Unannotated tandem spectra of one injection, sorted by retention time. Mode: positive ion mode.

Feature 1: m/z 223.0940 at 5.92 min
[
84.9596[23]
90.9482[3]
102.9700[3]
105.9340[4]
127.0367[2]
144.9930[3]
145.9660[7]
149.0236[5]
149.9611[5]
162.9660[3]
162.9981[10]
163.0278[4]
163.9774[9]
177.9650[13]
177.9970[3]
190.9924[4]
191.0273[4]
192.9649[5]
208.9593[5]
219.2792[5]
223.0941[100]
]

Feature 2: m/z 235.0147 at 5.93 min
[
56.9648[4]
84.9590[16]
100.9902[7]
119.0001[6]
145.0162[8]
155.0584[5]
163.0272[21]
172.9565[4]
179.1048[10]
189.0078[5]
189.0431[27]
190.9673[13]
191.9665[9]
193.0002[6]
202.9681[8]
203.0210[9]
203.9673[3]
204.9837[4]
206.9676[4]
207.0543[58]
216.9952[4]
217.0394[13]
220.9022[4]
220.9788[23]
221.0287[5]
221.9776[10]
225.0606[5]
235.0112[100]
]

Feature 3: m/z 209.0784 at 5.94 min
[
84.9596[100]
98.9867[7]
101.9860[3]
102.9700[16]
116.9971[4]
120.9814[4]
131.0017[3]
144.9903[14]
145.9661[3]
149.0125[5]
163.0019[38]
163.9760[5]
167.0233[2]
177.0085[6]
181.0119[5]
191.0309[2]
209.0779[29]
]

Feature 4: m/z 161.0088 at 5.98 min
[
80.9456[10]
84.9603[8]
88.0217[10]
92.9500[10]
96.9377[45]
98.9577[7]
103.9399[9]
113.0187[13]
114.9483[29]
115.0146[90]
116.0534[8]
116.9658[28]
118.9628[7]
119.9509[7]
127.0346[36]
129.0304[80]
130.9817[15]
131.9532[7]
132.9580[44]
132.9781[10]
133.0244[15]
133.0654[9]
144.9985[10]
146.9732[25]
146.9938[77]
147.0190[13]
159.0133[100]
161.0100[27]
]

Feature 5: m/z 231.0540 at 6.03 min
[
84.9598[6]
181.0162[10]
183.9137[4]
184.9698[5]
185.0079[3]
187.0225[2]
198.9859[15]
199.0280[48]
199.0948[2]
201.9238[3]
203.0173[6]
213.0422[3]
217.0379[100]
217.9550[3]
218.0397[3]
]

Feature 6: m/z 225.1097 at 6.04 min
[
84.9597[12]
86.0970[4]
132.9036[3]
132.9590[4]
178.9643[5]
193.0479[3]
193.0849[9]
207.1020[5]
210.9524[10]
218.8393[4]
225.1116[100]
]

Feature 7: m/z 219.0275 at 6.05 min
[
84.9595[6]
147.0324[3]
156.9903[3]
172.9498[4]
172.9859[3]
173.0143[3]
175.0018[15]
186.9655[2]
186.9990[13]
189.0173[3]
190.9583[2]
190.9942[17]
191.0595[5]
200.9251[2]
203.1439[3]
205.0114[100]
205.0560[3]
206.0101[3]
206.9781[2]
]

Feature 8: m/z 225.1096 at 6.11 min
[
84.9597[15]
90.9772[3]
132.9026[4]
132.9597[5]
160.9573[3]
178.9663[5]
193.0837[15]
207.1004[5]
210.9508[13]
225.1117[100]
]

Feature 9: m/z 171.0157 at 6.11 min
[
72.0444[5]
78.9496[6]
79.9482[2]
84.9595[3]
88.9524[28]
89.0707[9]
96.9602[2]
106.9638[4]
112.9656[9]
114.9706[9]
115.9696[4]
120.9789[2]
128.9864[12]
129.9855[5]
139.0098[2]
143.0019[7]
144.0003[3]
155.0021[7]
156.0019[3]
157.0176[100]
157.9909[2]
158.0167[47]
]

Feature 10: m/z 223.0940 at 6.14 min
[
84.9595[37]
90.9474[7]
102.9702[4]
105.9347[5]
144.9571[5]
144.9899[5]
145.9672[15]
149.0206[5]
149.9618[10]
162.9982[16]
163.0293[6]
163.9773[11]
167.9712[4]
177.9640[19]
190.9933[6]
191.0292[5]
191.0663[8]
192.9662[6]
195.9780[6]
206.1113[5]
208.9586[9]
223.0940[100]
]

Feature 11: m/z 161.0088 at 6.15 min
[
80.9450[11]
84.9594[8]
88.0216[10]
96.9374[43]
98.9574[8]
103.9396[8]
113.0189[17]
114.9483[35]
115.0145[100]
116.9657[28]
118.9596[9]
119.0177[8]
121.9508[8]
127.0343[39]
129.0302[83]
130.9816[13]
131.9535[8]
132.9590[41]
132.9782[14]
133.0246[17]
133.0647[11]
144.9987[10]
146.9732[29]
146.9934[81]
147.0193[16]
147.0422[8]
159.0133[97]
161.0101[25]
]

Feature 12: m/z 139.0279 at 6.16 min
[
56.9658[3]
74.0964[100]
84.9596[70]
88.9524[55]
90.9522[3]
93.0126[3]
96.0786[6]
97.0651[4]
102.9705[12]
106.9633[9]
111.0232[19]
112.9663[4]
114.0894[19]
120.9819[6]
124.9750[3]
125.0387[13]
]

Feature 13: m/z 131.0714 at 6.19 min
[
56.9424[60]
68.9824[30]
72.9372[39]
74.9526[46]
86.9530[24]
86.9924[43]
88.0226[8]
88.0759[18]
88.9325[12]
88.9684[18]
90.9478[65]
101.0087[12]
102.9479[19]
104.9635[100]
105.0034[30]
118.9426[45]
119.0185[51]
122.9746[19]
]

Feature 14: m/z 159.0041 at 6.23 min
[
80.9452[10]
84.9595[7]
88.0212[13]
92.9495[11]
96.9375[44]
98.9580[8]
103.9395[9]
113.0188[13]
114.9482[31]
115.0144[100]
116.0538[6]
116.9657[26]
119.0172[7]
119.0320[7]
119.9510[7]
121.9498[7]
127.0344[37]
129.0302[88]
130.9815[17]
131.9522[6]
132.9589[45]
132.9779[12]
133.0249[20]
133.0659[10]
144.9986[16]
146.9732[29]
146.9935[81]
147.0197[13]
]

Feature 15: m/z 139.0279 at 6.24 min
[
74.0963[100]
84.9596[74]
88.9524[54]
90.9517[3]
96.0777[4]
97.0653[4]
102.9701[15]
106.9628[12]
111.0231[15]
112.9651[4]
114.0887[20]
120.9802[5]
121.0399[6]
124.9745[4]
125.0392[13]
]

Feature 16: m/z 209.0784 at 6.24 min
[
84.9596[100]
98.9862[8]
101.9859[3]
102.9701[15]
116.9994[4]
120.9805[4]
131.0018[3]
144.9904[14]
145.9666[3]
149.0129[5]
162.9993[36]
163.0325[13]
163.9770[3]
164.0395[2]
165.0479[89]
166.0515[4]
177.0097[5]
181.0095[5]
191.0631[6]
]

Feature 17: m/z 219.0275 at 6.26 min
[
84.9595[4]
156.9909[4]
172.9482[4]
172.9855[3]
173.0137[2]
175.0016[16]
176.9797[2]
186.9986[14]
189.0154[3]
190.9595[2]
190.9943[17]
191.0589[4]
203.1428[3]
204.9794[2]
205.0112[100]
206.0129[2]
206.9790[3]
]

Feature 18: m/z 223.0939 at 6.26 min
[
79.0897[3]
84.9596[36]
90.9477[8]
102.9691[7]
105.9352[5]
105.9626[3]
119.1379[3]
134.9618[4]
144.9879[5]
145.9667[14]
149.0228[9]
149.9610[11]
162.9981[15]
163.0286[9]
163.9764[17]
177.9669[24]
177.9966[6]
181.0073[4]
181.9875[4]
190.9948[8]
191.9786[4]
192.9636[8]
195.9747[9]
208.9570[10]
223.0936[100]
]

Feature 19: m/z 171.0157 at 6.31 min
[
72.0444[5]
78.9497[6]
79.9484[2]
83.0852[2]
84.9598[3]
88.9525[29]
89.0708[10]
96.9596[3]
106.9639[3]
110.9759[3]
112.9656[8]
114.9710[9]
115.9699[3]
120.9785[2]
128.9864[13]
129.9854[5]
139.0082[2]
143.0025[7]
144.0006[3]
155.0020[7]
156.0019[3]
157.0177[100]
157.9902[2]
158.0168[48]
]

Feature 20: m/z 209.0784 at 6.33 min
[
84.9596[77]
98.9870[5]
101.9859[2]
102.9702[12]
116.9971[3]
120.9808[3]
131.0015[2]
144.9901[10]
145.9648[3]
149.0117[4]
163.0020[30]
163.9776[2]
177.0091[4]
181.0079[3]
209.0781[100]
]

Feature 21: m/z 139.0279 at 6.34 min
[
74.0963[100]
81.0331[3]
84.9596[79]
88.9525[55]
90.9518[7]
93.0124[4]
93.0703[4]
96.0782[4]
102.9701[16]
106.9634[10]
111.0232[21]
111.0791[3]
111.8906[3]
114.0887[18]
120.9626[3]
120.9817[5]
121.0393[4]
124.9739[3]
125.0388[13]
]

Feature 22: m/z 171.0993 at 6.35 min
[
72.0437[1]
78.9498[2]
83.0854[1]
84.9596[1]
88.9525[7]
89.0703[2]
112.9654[2]
114.9707[1]
115.9705[1]
120.9786[1]
128.9862[2]
129.9855[1]
143.0025[2]
144.0025[1]
155.0018[2]
156.0005[1]
157.0176[25]
158.0168[13]
171.0988[100]
]

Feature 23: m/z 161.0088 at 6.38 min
[
80.9450[11]
88.0215[8]
92.9499[8]
96.9376[45]
103.9394[8]
113.0188[17]
114.9482[29]
115.0144[100]
116.0532[6]
116.9652[22]
118.9613[9]
119.0183[9]
119.0323[8]
121.9508[9]
127.0343[42]
129.0302[83]
130.9813[15]
132.9592[47]
132.9781[11]
133.0249[17]
133.0647[11]
144.9985[11]
146.9732[27]
146.9936[75]
147.0183[16]
156.9972[7]
159.0131[98]
161.0106[27]
]

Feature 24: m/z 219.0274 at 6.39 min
[
84.9595[4]
154.9404[2]
156.9912[4]
172.9493[3]
172.9843[2]
173.0126[2]
175.0013[15]
179.0489[3]
186.9996[14]
189.0168[2]
190.9945[16]
191.0589[4]
200.9265[2]
203.1412[2]
205.0114[100]
206.9813[2]
]

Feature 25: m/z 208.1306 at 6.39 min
[
84.9596[100]
98.9864[7]
102.9702[15]
116.9975[4]
120.9810[4]
131.0024[3]
144.9521[3]
144.9912[13]
149.0132[5]
149.0598[3]
162.9572[2]
163.0014[36]
165.9763[2]
177.0067[6]
179.9558[3]
181.0103[5]
193.9712[2]
208.1328[16]
]

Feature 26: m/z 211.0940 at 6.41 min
[
80.9478[7]
84.9597[10]
104.9633[10]
123.0418[28]
132.9040[6]
132.9585[13]
137.0580[5]
150.9675[19]
153.0511[12]
164.9484[5]
179.0270[11]
193.0839[7]
196.9234[6]
196.9976[5]
211.0925[100]
]

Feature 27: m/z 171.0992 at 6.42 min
[
88.9524[6]
128.9857[3]
144.0003[2]
157.0177[26]
158.0168[16]
171.0990[100]
]

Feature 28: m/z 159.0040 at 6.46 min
[
80.9447[10]
84.9600[7]
88.0216[10]
92.9498[7]
96.9377[34]
102.9486[6]
103.9396[5]
113.0188[13]
114.9485[27]
115.0145[100]
116.0527[5]
116.9657[20]
118.9613[6]
119.0187[8]
121.9509[7]
127.0345[41]
129.0305[73]
130.9817[13]
131.9527[5]
132.9593[35]
132.9787[12]
133.0246[19]
133.0658[9]
144.9985[9]
146.9736[26]
146.9939[57]
147.0200[12]
156.9978[5]
]

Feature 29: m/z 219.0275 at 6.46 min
[
84.9595[5]
129.0913[3]
130.0946[3]
156.9904[4]
172.9493[5]
172.9842[3]
173.0125[3]
175.0017[16]
176.9790[2]
186.9993[14]
189.0159[3]
190.9945[18]
191.0589[4]
203.1425[4]
205.0116[100]
]

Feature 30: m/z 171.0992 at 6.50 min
[
72.0445[5]
78.9499[6]
79.9488[2]
83.0853[2]
84.9597[2]
88.9525[28]
89.0708[9]
94.9549[3]
96.9603[2]
106.9626[2]
112.9660[10]
114.9708[8]
115.9702[4]
128.9860[11]
129.9854[7]
139.0080[3]
143.0018[6]
144.0021[5]
155.0026[5]
156.0013[5]
157.0177[100]
158.0169[65]
171.0990[78]
]

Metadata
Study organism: Mus musculus
Mass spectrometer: Q Exactive HF
Study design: Metabolomic profiling of mouse pancreatic islets exposed to inorganic arsenic and its metabolites to find metabolic pathways linked to impaired insulin secretion and diabetes.
Data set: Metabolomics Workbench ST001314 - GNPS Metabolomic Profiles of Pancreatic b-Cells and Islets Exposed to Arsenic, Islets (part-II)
